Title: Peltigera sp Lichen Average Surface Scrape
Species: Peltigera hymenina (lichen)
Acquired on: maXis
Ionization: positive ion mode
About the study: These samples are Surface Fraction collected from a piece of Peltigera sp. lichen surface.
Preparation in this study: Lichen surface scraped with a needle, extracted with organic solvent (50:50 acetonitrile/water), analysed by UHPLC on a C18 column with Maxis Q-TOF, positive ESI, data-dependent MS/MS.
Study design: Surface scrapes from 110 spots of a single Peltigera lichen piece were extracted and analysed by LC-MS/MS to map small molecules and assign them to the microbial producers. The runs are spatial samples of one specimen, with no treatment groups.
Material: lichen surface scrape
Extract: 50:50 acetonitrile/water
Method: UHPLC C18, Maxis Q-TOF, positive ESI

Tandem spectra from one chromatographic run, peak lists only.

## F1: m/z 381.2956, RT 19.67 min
131.0165 (7.3)
158.9664 (6.2)
170.8077 (6.2)
234.9977 (8.4)
243.0130 (6.2)
244.0255 (6.2)
301.2123 (6.4)
311.1831 (6.9)
341.1939 (7.1)
379.2012 (5.5)
381.2977 (100.0)

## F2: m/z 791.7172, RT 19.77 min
197.9773 (8.8)
226.9490 (15.1)
227.9506 (8.6)
265.9620 (15.5)
319.8752 (13.9)
362.2007 (8.1)
362.9224 (20.1)
421.3529 (9.5)
430.9166 (8.8)
467.1730 (9.0)
469.9239 (9.2)
496.2938 (10.3)
521.9161 (8.1)
592.8378 (8.3)
642.9241 (9.2)
657.1425 (10.4)
789.5036 (20.5)
791.7169 (100.0)

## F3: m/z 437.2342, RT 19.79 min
171.8339 (12.9)
184.8612 (14.7)
217.1092 (27.0)
256.2505 (12.6)
273.3127 (14.1)
336.2631 (17.8)
339.3212 (21.5)
353.2239 (12.3)
357.3456 (36.8)
357.3920 (14.4)
358.3434 (18.7)
369.1704 (14.4)
371.1615 (59.5)
388.8526 (12.0)
393.2292 (14.4)
422.3761 (16.0)
434.7573 (17.2)
437.2310 (100.0)

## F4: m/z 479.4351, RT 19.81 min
125.1065 (7.4)
158.9558 (6.5)
217.1065 (6.7)
225.1371 (11.4)
226.1408 (8.0)
299.9173 (6.9)
321.3231 (17.5)
322.3065 (7.1)
337.1461 (6.9)
421.3619 (9.0)
422.3606 (8.1)
441.2946 (49.9)
442.2989 (16.5)
461.4223 (21.9)
462.4284 (18.2)
477.3404 (10.4)
477.4344 (9.1)
479.4340 (100.0)

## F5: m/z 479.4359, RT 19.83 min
125.1130 (9.9)
133.0877 (8.6)
142.9369 (9.3)
153.0490 (10.2)
303.6920 (12.3)
313.9748 (9.2)
321.3245 (15.4)
322.3199 (8.6)
371.1556 (10.6)
405.3667 (10.2)
422.3612 (10.6)
441.2915 (85.8)
445.7585 (9.5)
461.4228 (42.7)
462.4232 (26.1)
477.3883 (25.4)
477.4162 (14.4)
479.4318 (100.0)

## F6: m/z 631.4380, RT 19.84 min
158.9601 (18.9)
179.1278 (9.8)
214.2172 (8.6)
215.1504 (11.2)
226.9479 (100.0)
242.9337 (17.8)
338.1872 (9.3)
362.9212 (39.6)
364.9340 (9.6)
430.9064 (63.8)
431.4768 (8.6)
431.9249 (14.4)
498.8983 (18.4)
556.8552 (8.7)
559.4131 (8.9)
564.4756 (8.6)
629.1948 (18.7)
631.4335 (26.7)

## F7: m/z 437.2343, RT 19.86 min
158.8951 (8.0)
158.9654 (8.5)
183.2078 (7.6)
184.8846 (11.2)
320.8362 (9.0)
329.2362 (8.0)
340.3357 (8.5)
357.3521 (29.6)
371.1580 (12.8)
371.3246 (8.3)
372.1671 (9.3)
375.1582 (7.8)
382.3472 (8.0)
413.4108 (7.8)
422.3412 (9.5)
434.2862 (8.5)
434.6969 (8.3)
437.2293 (100.0)

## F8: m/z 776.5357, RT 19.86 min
109.1019 (26.2)
158.9619 (58.9)
177.1277 (28.2)
184.0709 (28.7)
226.9484 (100.0)
299.2378 (26.2)
362.9229 (34.2)
430.8950 (30.7)
436.9572 (26.2)
442.2958 (25.7)
482.1879 (23.8)
495.2922 (50.5)
496.2983 (50.0)
498.9031 (35.7)
521.3015 (65.8)
721.5389 (24.8)
736.9587 (23.8)
776.5297 (84.1)

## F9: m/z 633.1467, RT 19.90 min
158.9639 (8.6)
167.9184 (2.1)
226.9526 (23.1)
294.9386 (4.9)
362.9293 (24.6)
363.9283 (2.1)
371.0949 (2.8)
382.8432 (2.3)
430.9158 (28.6)
431.9040 (3.3)
431.9299 (2.3)
498.9077 (9.5)
566.8858 (3.6)
630.1890 (3.4)
631.1961 (2.8)
631.4366 (6.5)
631.5483 (2.8)
633.1540 (100.0)

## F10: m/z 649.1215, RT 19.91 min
135.0023 (10.7)
158.9737 (9.9)
164.0414 (9.4)
226.9525 (20.5)
306.8994 (9.2)
353.8970 (9.4)
362.9152 (10.1)
371.1689 (9.0)
379.9146 (9.4)
430.9233 (15.5)
446.8911 (9.2)
447.8949 (12.4)
472.0047 (9.6)
496.3351 (12.2)
515.8888 (12.2)
600.8483 (8.8)
647.4338 (18.2)
649.1282 (100.0)

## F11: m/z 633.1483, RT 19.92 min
158.9666 (9.0)
226.9528 (17.0)
253.0315 (2.1)
267.0311 (1.9)
299.0742 (1.9)
362.9276 (18.3)
368.3793 (1.9)
374.1163 (2.7)
430.9169 (21.6)
498.9009 (3.8)
501.9965 (2.1)
565.2607 (3.2)
591.3201 (1.9)
610.2085 (2.1)
630.5396 (2.0)
631.3616 (2.0)
631.4461 (5.5)
633.1550 (100.0)

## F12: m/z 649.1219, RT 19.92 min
90.9769 (4.6)
159.9758 (5.2)
173.0170 (4.8)
176.9345 (5.0)
226.9539 (31.8)
339.0864 (4.8)
378.8199 (4.8)
397.9877 (4.8)
510.3656 (4.9)
577.3898 (5.1)
583.8727 (5.2)
605.0325 (5.1)
612.4180 (5.2)
619.3939 (5.1)
629.5536 (5.2)
646.5114 (6.0)
647.4409 (17.3)
649.1291 (100.0)
